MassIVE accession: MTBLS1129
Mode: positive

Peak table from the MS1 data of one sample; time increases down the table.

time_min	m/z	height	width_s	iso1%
3.99	869.875	4.2e3	1	-
3.99	530.530	4.1e3	1	-
4.00	875.213	5.7e4	3	135
4.00	533.332	3.7e4	3	50
4.00	533.733	3.3e4	3	-
4.00	876.866	2.8e4	3	136
4.00	534.528	2.3e4	3	-
4.00	529.138	2.1e4	3	-
4.00	667.666	1.9e4	2	113
4.00	656.660	1.9e4	3	92
4.00	529.337	1.5e4	3	-
4.00	530.327	1.0e4	2	-
4.00	658.153	8.9e3	2	-
4.00	533.139	8.7e3	1	-
4.00	878.515	8.2e3	2	118
4.00	664.157	8.1e3	2	-
4.00	677.656	7.3e3	2	-
4.00	669.408	6.1e3	1	-
4.00	554.934	6.0e3	1	-
4.00	884.888	5.8e3	2	-
4.00	882.522	5.4e3	2	-
4.00	648.144	5.3e3	1	97
4.00	664.884	5.1e3	2	-
4.00	655.132	5.1e3	2	-
4.00	664.636	4.9e3	1	-
4.00	518.918	4.5e3	2	-
4.00	522.120	4.4e3	2	-
4.00	637.140	4.4e3	2	113
4.00	538.508	4.0e3	1	-
4.00	672.678	5.8e4	2	-
4.00	541.548	5.5e4	2	-
4.00	541.147	5.4e4	2	-
4.00	542.137	5.2e4	2	-
4.00	542.539	4.4e4	2	47
4.00	891.537	4.1e4	2	123
4.00	667.917	3.3e4	2	-
4.00	673.915	3.3e4	2	71
4.00	543.334	2.8e4	2	-
4.00	537.941	2.8e4	2	-
4.00	663.658	2.6e4	3	-
4.00	543.133	2.4e4	2	-
4.00	541.750	2.2e4	2	-
4.00	538.141	2.1e4	2	-
4.00	537.741	2.0e4	2	-
4.00	538.933	2.0e4	2	-
4.00	542.739	1.8e4	3	40
4.00	538.731	1.5e4	2	-
4.00	539.135	1.3e4	2	-
4.00	668.421	1.1e4	2	-
4.00	669.158	1.1e4	1	-
4.00	893.191	1.1e4	2	122
4.00	538.342	9.8e3	2	-
4.00	551.744	9.5e3	2	-
4.00	659.405	9.1e3	2	-
4.00	648.396	8.9e3	3	-
4.00	899.550	8.7e3	2	-
4.00	554.735	8.6e3	1	-
4.00	675.160	8.5e3	2	-
4.00	554.536	7.2e3	2	-
4.00	897.197	7.0e3	1	-
4.00	659.658	6.9e3	1	-
4.00	531.327	6.7e3	1	-
4.00	675.891	6.4e3	2	-
4.00	539.335	6.0e3	1	-
4.00	555.133	5.8e3	2	-
4.00	527.924	4.3e3	1	-
4.00	882.856	4.1e3	2	-
4.00	880.502	3.6e3	1	-
4.01	906.214	4.7e4	2	131
4.01	550.556	4.4e4	2	-
4.01	546.747	4.2e4	2	-
4.01	678.923	3.9e4	3	-
4.01	684.923	3.5e4	2	80
4.01	551.545	3.0e4	2	-
4.01	546.948	2.9e4	2	-
4.01	551.940	2.8e4	3	-
4.01	546.546	2.5e4	2	-
4.01	678.672	2.5e4	2	105
4.01	547.737	2.2e4	2	-
4.01	547.938	1.7e4	2	55
4.01	550.750	1.6e4	2	-
4.01	907.871	1.4e4	2	109
4.01	547.150	1.3e4	2	-
4.01	563.539	1.2e4	2	-
4.01	563.340	1.2e4	3	-
4.01	680.163	1.1e4	2	-
4.01	686.168	9.2e3	2	-
4.01	544.328	8.4e3	2	-
4.01	911.536	7.8e3	2	101
4.01	699.908	6.6e3	2	-
4.01	675.643	6.4e3	2	-
4.01	677.143	6.0e3	2	-
4.01	689.399	5.7e3	2	-
4.01	895.177	5.3e3	2	-
4.02	555.552	5.1e4	2	-
4.02	559.359	5.0e4	2	-
4.02	920.891	5.0e4	2	135
4.02	560.350	3.8e4	3	-
4.02	555.753	3.8e4	2	-
4.02	689.929	3.7e4	2	-
